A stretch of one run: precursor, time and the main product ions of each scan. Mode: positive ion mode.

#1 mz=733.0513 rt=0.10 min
mz = { 644.0130,622.0273,131.0023,645.0145,149.0125,377.0163,623.0337,115.0372,158.9658 };
abundance = { 1000,441,211,112,96,95,91,89,48 };

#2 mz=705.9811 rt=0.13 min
mz = { 644.0085,705.9822,602.0253,645.0209,622.0380,84.9603,603.0243 };
abundance = { 1000,419,218,109,59,57,55 };

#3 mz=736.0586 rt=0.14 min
mz = { 644.0097,622.0287,377.0159,149.0113,131.0012,645.0190,115.0362,623.0370,602.0218 };
abundance = { 1000,290,157,112,112,103,102,73,47 };

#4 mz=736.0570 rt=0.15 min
mz = { 644.0104,622.0306,115.0373,131.0003,645.0160,623.0341,149.0150,377.0197,602.0246,646.0200 };
abundance = { 1000,325,182,173,106,90,76,53,49,37 };

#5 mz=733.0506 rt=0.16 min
mz = { 644.0113,622.0309,131.0020,149.0112,115.0359,377.0118,645.0151,602.0232,623.0289 };
abundance = { 1000,554,151,118,106,104,96,60,55 };

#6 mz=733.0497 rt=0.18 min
mz = { 644.0100,622.0291,645.0129,131.0024,377.0153,115.0377,149.0140,623.0276,602.0266 };
abundance = { 1000,448,172,140,116,83,70,52,49 };

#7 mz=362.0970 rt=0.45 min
mz = { 203.0529,185.0418,127.0391,219.0179,170.9985,158.9968,200.0429,261.0276,191.0386,189.0079 };
abundance = { 1000,256,112,71,61,57,56,55,45,42 };

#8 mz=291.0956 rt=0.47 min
mz = { 291.0954,127.0385,247.1060,109.0279,201.1032,123.0437,174.9694,147.0446,97.0280,99.0431 };
abundance = { 1000,143,100,97,70,69,63,54,51,51 };

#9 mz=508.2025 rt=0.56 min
mz = { 166.0862,120.0808,121.0833,167.0895,149.0600,131.0487,103.0548,291.0956,344.1311 };
abundance = { 1000,998,119,112,52,41,36,35,26 };

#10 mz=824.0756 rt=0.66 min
mz = { 203.0529,644.0114,365.1043,204.0554,645.0140,205.0544 };
abundance = { 1000,400,121,102,55,20 };

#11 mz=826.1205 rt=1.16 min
mz = { 622.0294,188.0709,203.0526,205.0966,623.0355,644.0095,189.0734,146.0582,249.0594,624.0355 };
abundance = { 1000,334,234,165,146,144,48,25,25,21 };

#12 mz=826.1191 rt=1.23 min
mz = { 622.0295,188.0711,205.0959,623.0326,203.0521,644.0094,189.0757,206.0993,146.0587,645.0146 };
abundance = { 1000,329,220,142,136,128,71,33,27,26 };

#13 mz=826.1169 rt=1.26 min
mz = { 622.0288,188.0696,205.0959,644.0103,203.0528,623.0328,189.0746,206.0981,645.0122,146.0608 };
abundance = { 1000,334,297,287,211,164,55,50,41,23 };

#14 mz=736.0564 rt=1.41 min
mz = { 644.0114,622.0309,131.0021,645.0140,115.0370,602.0314,377.0160,149.0143,623.0223 };
abundance = { 1000,430,253,184,149,137,130,97,43 };

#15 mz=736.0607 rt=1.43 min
mz = { 644.0098,622.0300,131.0019,645.0067,377.0161,602.0205,149.0108,115.0364,623.0339,392.8812 };
abundance = { 1000,445,169,135,127,125,121,97,64,42 };

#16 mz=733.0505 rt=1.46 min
mz = { 644.0112,622.0296,131.0021,645.0206,377.0141,623.0342,149.0111,115.0347 };
abundance = { 1000,296,166,130,85,54,51,45 };

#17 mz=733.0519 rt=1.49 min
mz = { 644.0089,622.0282,149.0115,377.0175,131.0033,115.0380,645.0259,623.0367 };
abundance = { 1000,522,179,161,156,116,74,38 };

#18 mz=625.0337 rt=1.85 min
mz = { 622.0287,623.0314,540.0060,477.9899,558.0172,393.9718,475.9945,455.9880 };
abundance = { 1000,177,107,43,35,27,24,21 };

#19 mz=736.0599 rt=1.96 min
mz = { 644.0075,622.0294,131.0012,115.0369,645.0103,377.0152,623.0484,149.0128,112.9905,646.0125 };
abundance = { 1000,246,188,155,146,109,89,73,41,37 };

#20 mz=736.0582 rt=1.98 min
mz = { 644.0130,622.0274,131.0023,645.0140,377.0158,115.0373,602.0203,149.0111 };
abundance = { 1000,329,198,186,171,98,80,67 };

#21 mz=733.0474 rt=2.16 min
mz = { 644.0110,622.0294,645.0118,115.0380,131.0010,623.0355,149.0132,377.0158,602.0256,167.0230 };
abundance = { 1000,365,151,130,121,115,104,72,67,46 };

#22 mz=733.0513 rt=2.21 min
mz = { 644.0103,622.0313,115.0361,130.9996,645.0135,377.0175,623.0268,386.0144,376.7370,149.0100 };
abundance = { 1000,339,206,152,146,104,52,46,36,36 };

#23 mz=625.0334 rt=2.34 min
mz = { 622.0289,623.0317,540.0065,477.9896,558.0157,475.9928,393.9709,455.9883 };
abundance = { 1000,177,110,43,35,26,23,21 };

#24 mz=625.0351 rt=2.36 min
mz = { 622.0286,623.0316,540.0062,477.9889,558.0168,393.9708,475.9939,455.9877 };
abundance = { 1000,175,115,43,35,23,22,21 };

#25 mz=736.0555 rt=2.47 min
mz = { 644.0098,622.0312,645.0104,131.0013,149.0107,377.0201,115.0359,623.0388,602.0283,646.0245 };
abundance = { 1000,260,130,99,74,70,59,42,41,30 };

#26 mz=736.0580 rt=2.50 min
mz = { 644.0109,622.0297,131.0014,645.0196,377.0148,623.0358,115.0361,149.0090,167.0274 };
abundance = { 1000,570,268,204,195,101,99,50,50 };

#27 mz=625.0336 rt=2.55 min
mz = { 622.0289,623.0320,540.0064,477.9900,558.0169,475.9925,393.9712,455.9890 };
abundance = { 1000,173,113,45,37,24,23,22 };

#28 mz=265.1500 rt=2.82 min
mz = { 177.0548,145.0279,117.0332,149.0594,146.0329,178.0579,121.0655,131.0867,118.0368,147.0325 };
abundance = { 1000,823,243,143,93,86,37,37,35,34 };

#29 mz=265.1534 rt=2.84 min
mz = { 177.0547,145.0285,117.0335,149.0595,178.0564,146.0317,89.0389,134.0381,105.0685,118.0368 };
abundance = { 1000,957,295,201,79,79,40,40,36,28 };

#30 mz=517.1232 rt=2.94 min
mz = { 339.0742,357.0854,471.1171,201.0072,340.0795,237.0286,219.0242,489.1272,358.0903,279.0530 };
abundance = { 1000,711,366,274,193,175,134,133,100,86 };

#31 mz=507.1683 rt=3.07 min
mz = { 507.1696,97.0285,445.1709,220.0597,446.1754,254.0663,140.0659,363.1337,196.0631,400.1213 };
abundance = { 1000,637,318,165,94,64,61,56,50,43 };

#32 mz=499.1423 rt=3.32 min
mz = { 499.1430,497.1652,112.0887,367.0973,162.0290 };
abundance = { 1000,152,51,40,39 };

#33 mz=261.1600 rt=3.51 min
mz = { 160.0754,170.0595,143.0738,202.0851,161.0794,145.0522,144.0441,131.0019,142.0662,98.9753 };
abundance = { 1000,169,144,127,95,93,84,82,46,45 };

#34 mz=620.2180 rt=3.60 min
mz = { 540.0060,477.9889,558.0167,475.9946,393.9714,455.9879,415.9735,413.9769,541.0107,331.9538 };
abundance = { 1000,387,328,210,209,191,152,133,117,100 };

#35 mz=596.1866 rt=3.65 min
mz = { 537.1947,455.1521,539.1742,538.1989,461.1253,127.0389,581.1851,467.1509,145.0491,339.0753 };
abundance = { 1000,233,225,172,105,96,96,96,92,89 };

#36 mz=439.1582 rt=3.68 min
mz = { 439.1570,205.0511,437.2307 };
abundance = { 1000,137,125 };

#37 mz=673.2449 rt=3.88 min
mz = { 673.2388,203.0520,493.1848,449.1922,611.2361,511.1897,629.2524,204.0597,494.1878,513.2087 };
abundance = { 1000,654,134,124,95,85,83,45,40,40 };

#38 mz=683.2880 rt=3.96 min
mz = { 683.2880,317.0849,389.1949,97.0287,220.0608,238.0713,544.1631,390.1971,124.0386,127.0383 };
abundance = { 1000,194,144,142,123,85,43,38,34,22 };

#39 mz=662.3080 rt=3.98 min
mz = { 367.2119,349.2015,267.1750,285.1863,331.1918,622.0251,313.1814,303.1949,368.2159,257.1881 };
abundance = { 1000,651,552,463,421,401,371,243,218,163 };

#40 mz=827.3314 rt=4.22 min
mz = { 827.3309,350.1459,203.0538,461.1280,644.0088,824.3273,127.0384,351.1475,554.2213,389.1815 };
abundance = { 1000,55,32,22,20,18,15,12,12,9 };

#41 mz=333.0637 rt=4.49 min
mz = { 333.0632,151.0399 };
abundance = { 1000,63 };

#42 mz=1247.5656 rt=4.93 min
mz = { 1247.5635,226.9504 };
abundance = { 1000,48 };

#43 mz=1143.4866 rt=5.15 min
mz = { 1115.4960,1116.4977,1117.4974,1097.4973,1098.4814,1104.4999,1099.4904,1118.5078,1103.5018,335.0355 };
abundance = { 1000,653,321,294,138,128,116,99,87,67 };

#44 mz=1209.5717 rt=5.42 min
mz = { 1209.5677,725.4192,507.1311,726.4202,508.1380,231.0868,445.1382,727.4259,331.1074,525.1572 };
abundance = { 1000,266,240,97,75,66,51,49,38,35 };

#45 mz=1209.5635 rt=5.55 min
mz = { 1209.5710,507.1301,725.4170,726.4263,525.1434,463.1411,508.1375,727.4372,231.0839,226.9498 };
abundance = { 1000,330,191,77,75,57,55,46,44,38 };

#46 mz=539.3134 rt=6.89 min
mz = { 483.2474,104.1073,146.9819,484.2507,337.2735,537.2996,86.0966,439.2182,449.1956,539.3182 };
abundance = { 1000,398,246,144,104,81,49,32,24,24 };

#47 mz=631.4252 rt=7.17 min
mz = { 335.1898,353.1995,317.1800,336.1919,629.3544,354.2039,467.2981,318.1848,341.2059,595.4042 };
abundance = { 1000,580,436,184,148,140,122,92,42,27 };

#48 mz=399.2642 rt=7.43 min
mz = { 283.2640,379.3162,115.9603,311.2986,284.2650,119.0893,122.0720 };
abundance = { 1000,448,204,194,189,165,157 };

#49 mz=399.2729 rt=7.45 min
mz = { 283.2639,399.2719,284.2672,379.3124 };
abundance = { 1000,654,107,47 };

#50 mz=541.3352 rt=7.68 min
mz = { 541.3342,487.2811,104.1076,146.9822,200.9528,341.3060,336.9251 };
abundance = { 1000,406,151,86,66,59,37 };

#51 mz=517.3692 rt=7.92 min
mz = { 517.3715,184.0756,342.3247,123.0791 };
abundance = { 1000,132,51,39 };

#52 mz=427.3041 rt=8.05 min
mz = { 427.3032,311.2947,425.3777,90.9750 };
abundance = { 1000,67,49,36 };

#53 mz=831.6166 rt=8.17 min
mz = { 184.0735,427.3014,575.5015,428.3042,639.3618,698.4339,104.1064,829.0316,140.0697 };
abundance = { 1000,336,89,75,51,49,46,44,42 };

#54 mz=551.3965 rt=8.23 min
mz = { 374.2576,337.2049,374.7592,206.1234,319.1936,197.1196,131.0018,149.0123,243.1430,338.2085 };
abundance = { 1000,708,567,436,405,342,315,217,203,195 };

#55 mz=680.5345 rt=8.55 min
mz = { 353.2665,354.2700,350.2579,350.7594,231.1436 };
abundance = { 1000,146,115,57,35 };

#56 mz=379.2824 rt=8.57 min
mz = { 379.2811,131.0025,129.0481,111.0381,357.2307,363.3233,339.2238,321.2083,340.2238,149.0122 };
abundance = { 1000,673,589,474,396,362,337,300,279,255 };

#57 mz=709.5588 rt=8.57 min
mz = { 353.2671,379.2820,354.2706,380.2870,363.2644,355.2758 };
abundance = { 1000,743,228,186,46,28 };

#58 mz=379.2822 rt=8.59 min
mz = { 339.2206,129.0489,340.2261,131.0014,379.2803,112.0272,111.0344,321.2092,357.2320,145.0425 };
abundance = { 1000,748,651,649,606,558,508,499,464,377 };

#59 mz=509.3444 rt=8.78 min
mz = { 509.3454,339.2228,256.2665,463.2333,507.3307 };
abundance = { 1000,18,16,16,16 };

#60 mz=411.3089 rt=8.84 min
mz = { 411.3082,135.1189,97.0654 };
abundance = { 1000,64,51 };

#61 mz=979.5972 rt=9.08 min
mz = { 979.5959,683.3662,306.2807,575.5037,699.3538,684.3617,576.5144,308.2951,700.3707,817.5397 };
abundance = { 1000,45,37,28,17,14,11,9,7,7 };

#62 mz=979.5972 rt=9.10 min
mz = { 979.5954,306.2807,683.3593,699.3592,575.4978,307.2841,700.3585,308.2928,576.5056,577.5125 };
abundance = { 1000,74,36,28,25,18,16,13,11,10 };

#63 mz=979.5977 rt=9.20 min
mz = { 977.5807,979.5909,306.2788,683.3591,575.5043,697.3370 };
abundance = { 1000,356,76,63,42,26 };

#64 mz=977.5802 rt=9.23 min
mz = { 977.5823,306.2782,697.3398,683.3562,575.5071,699.3566,282.2808,308.2929,599.5043,655.4836 };
abundance = { 1000,63,56,49,41,22,19,17,13,13 };

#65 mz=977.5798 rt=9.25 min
mz = { 977.5821,306.2774,575.5016,282.2845,576.5074,307.2809,577.5166,304.2596,308.3026,838.5547 };
abundance = { 1000,490,244,149,139,94,92,66,59,47 };

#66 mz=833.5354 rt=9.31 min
mz = { 833.5372,184.0738,337.2740,575.5059,521.3038,689.6417,652.4726,651.4708,389.2487,653.4800 };
abundance = { 1000,309,171,100,84,76,63,62,60,56 };

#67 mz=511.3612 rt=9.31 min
mz = { 511.3608,256.2614,509.2433,239.0559,509.3370,508.5779 };
abundance = { 1000,53,46,34,32,32 };

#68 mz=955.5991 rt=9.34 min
mz = { 613.4820,277.2165,337.2743,614.4865,351.2533,338.2752,615.4851,278.2223,352.2560,151.1123 };
abundance = { 1000,916,705,505,378,173,171,137,92,82 };

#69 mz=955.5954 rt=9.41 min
mz = { 955.5970,699.3719,613.4862,277.2191,659.3582,337.2704,184.0759,614.4742,338.2714,335.2605 };
abundance = { 1000,56,39,37,30,22,21,21,19,16 };

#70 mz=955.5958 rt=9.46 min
mz = { 955.5948,337.2718,615.5079,613.4931,353.2683,953.5801,277.2173,338.2754,279.2334,617.5037 };
abundance = { 1000,191,130,106,95,88,81,72,66,43 };

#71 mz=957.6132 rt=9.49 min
mz = { 337.2748,615.4981,353.2699,955.5950,279.2341,616.5006,338.2752,954.5770,261.2235,953.5829 };
abundance = { 1000,516,468,308,291,256,217,206,115,113 };

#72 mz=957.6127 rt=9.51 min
mz = { 955.5949,337.2738,954.5829,953.5814,353.2682,615.4982,338.2785,279.2339,616.5001,261.2193 };
abundance = { 1000,959,743,685,513,474,252,241,203,185 };

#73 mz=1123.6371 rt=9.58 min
mz = { 1123.6394,843.3898,845.4137,1062.6556 };
abundance = { 1000,26,22,19 };

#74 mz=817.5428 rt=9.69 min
mz = { 817.5443,521.3084,184.0726,537.3031,522.3099,538.3099,319.2274,815.5319,639.4943,523.3161 };
abundance = { 1000,118,108,65,34,15,13,12,11,9 };

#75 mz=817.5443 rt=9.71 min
mz = { 817.5439,184.0735,521.3074,537.3063,522.3120,639.4960,538.3053,763.4954,186.0747,319.2237 };
abundance = { 1000,125,80,69,27,18,18,7,7,7 };

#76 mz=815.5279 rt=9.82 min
mz = { 815.5286,184.0737,535.2878,521.3094,317.2125,536.2964,163.0379,637.4841,522.3120,185.0751 };
abundance = { 1000,256,89,86,22,22,20,16,16,15 };

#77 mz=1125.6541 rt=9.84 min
mz = { 1125.6526,845.4164,846.4205,337.2783,847.4113 };
abundance = { 1000,36,10,7,5 };

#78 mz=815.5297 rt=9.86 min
mz = { 184.0739,815.5269,637.4820,761.4713,521.3025,535.2973,813.5463,394.2966,185.0767,587.5491 };
abundance = { 1000,840,164,102,83,53,51,42,42,41 };

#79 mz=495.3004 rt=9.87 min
mz = { 495.3014,123.0414,493.2285,179.0682,307.1452,135.1150,493.3143,184.0709,492.3727,492.3070 };
abundance = { 1000,105,105,97,72,69,62,60,56,46 };

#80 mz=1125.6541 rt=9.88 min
mz = { 1125.6566,846.4192,843.4158 };
abundance = { 1000,16,15 };

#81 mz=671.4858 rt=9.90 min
mz = { 671.4844,601.4427,184.0736,669.4730,623.4304,335.2210,602.4471,669.4202,389.2334,575.5013 };
abundance = { 1000,494,350,326,170,160,133,127,117,76 };

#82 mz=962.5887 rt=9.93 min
mz = { 962.5895,681.3474,683.3610,682.3500,684.3650,799.5342 };
abundance = { 1000,72,68,25,22,16 };

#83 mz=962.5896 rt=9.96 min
mz = { 962.5883,681.3459,683.3614,682.3494,684.3624,799.5342 };
abundance = { 1000,99,83,34,27,17 };

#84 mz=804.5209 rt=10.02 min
mz = { 736.5344,737.5372,184.0735,738.5389,185.0768,758.5150,783.5707,146.9816,801.5419 };
abundance = { 1000,471,410,106,54,36,35,24,21 };

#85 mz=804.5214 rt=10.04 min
mz = { 184.0736,736.5313,737.5367,185.0757,738.5372,146.9822,802.5917,783.5693,739.5473,617.4583 };
abundance = { 1000,818,375,129,88,69,64,46,43,35 };

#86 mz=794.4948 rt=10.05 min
mz = { 184.0733,736.5342,737.5362,611.4596,735.4515,738.5416,792.5319,185.0762,791.5499,195.0017 };
abundance = { 1000,498,209,73,62,62,47,44,44,32 };

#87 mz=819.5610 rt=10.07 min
mz = { 819.5589,817.5458,184.0737,637.4796,523.3199,537.3016,761.4736,639.4919,521.3021,524.3226 };
abundance = { 1000,516,171,108,98,79,46,44,41,36 };

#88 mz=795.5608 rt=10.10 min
mz = { 184.0734,337.2741,353.2677,615.4976,738.5469,279.2315,338.2791,739.5548,616.4977,793.5367 };
abundance = { 1000,520,175,171,153,150,119,109,91,81 };

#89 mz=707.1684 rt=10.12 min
mz = { 707.1682,357.0663,673.5058,705.5300,355.0705,358.0686,356.0695,372.1030,285.0098,225.0566 };
abundance = { 1000,65,43,40,39,30,29,25,25,24 };

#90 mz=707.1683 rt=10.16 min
mz = { 707.1693,673.5052,705.5128,357.0696,674.5114,184.0739,293.2104,704.5096,606.4793,617.5140 };
abundance = { 1000,96,81,75,73,63,52,43,36,35 };

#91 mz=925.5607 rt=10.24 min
mz = { 326.0617,290.0409,308.0519,925.5546,621.4861,719.4657,206.0189,599.4998,120.9665,922.0210 };
abundance = { 1000,428,272,210,208,156,136,100,77,77 };

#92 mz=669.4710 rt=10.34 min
mz = { 669.4717,333.2054,311.2934,389.2285,667.3596,181.0883,667.4474,335.2194,666.6363,334.2103 };
abundance = { 1000,342,192,66,56,53,52,49,46,42 };

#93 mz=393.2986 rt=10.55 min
mz = { 393.2971,134.0965,323.2613,391.1920,191.0690,95.0849,333.2079,207.1358,209.0784,179.0668 };
abundance = { 1000,673,268,266,182,170,169,138,138,137 };

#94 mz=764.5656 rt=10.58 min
mz = { 764.5662,184.0713,495.4412,393.3078,482.3080,262.2513,761.5444,237.1093,762.5048,761.5080 };
abundance = { 1000,22,14,12,11,11,11,11,10,9 };

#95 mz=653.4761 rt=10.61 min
mz = { 653.4758,317.2081,373.2353,318.2127,337.2738,374.2387,651.5145,651.4402,319.2183,650.4476 };
abundance = { 1000,262,118,41,31,29,22,16,11,10 };

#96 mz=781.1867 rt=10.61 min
mz = { 781.1879,184.0724,357.0653,356.0732,355.0711,299.0640,361.0241,373.1000,223.0612,301.0631 };
abundance = { 1000,151,115,86,75,64,62,51,50,45 };

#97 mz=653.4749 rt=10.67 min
mz = { 653.4742,317.2090,651.5170,373.2348,318.2137,374.2424,338.2826,337.2710,265.1030,651.3307 };
abundance = { 1000,239,209,107,58,32,19,17,14,14 };

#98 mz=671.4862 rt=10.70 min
mz = { 671.4868,333.2054,669.4670,389.2325,669.9672,334.2053,669.3899,669.3514,390.2358,669.3062 };
abundance = { 1000,286,194,141,117,68,60,52,47,44 };

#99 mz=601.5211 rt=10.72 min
mz = { 601.5249,599.4996,95.0886,599.3878,197.0815,195.1013,411.3607,83.0809,599.4315,541.4206 };
abundance = { 1000,281,72,55,46,43,42,42,40,38 };

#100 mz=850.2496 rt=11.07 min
mz = { 355.0706,356.0714,429.0874,371.1016,299.0613,359.0302,223.0639,285.0097,357.0710,372.1023 };
abundance = { 1000,388,332,320,274,247,247,183,166,153 };

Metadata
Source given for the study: food metagenome
Instrument: maXis
Preparation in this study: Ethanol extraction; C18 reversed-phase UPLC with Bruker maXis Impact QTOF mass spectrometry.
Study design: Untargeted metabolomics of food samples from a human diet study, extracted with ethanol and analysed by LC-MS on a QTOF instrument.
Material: food
Extract: ethanol
Method: C18 RP-UPLC, Bruker maXis Impact QTOF
Project: ONR - Human Diet - QTOF
Repository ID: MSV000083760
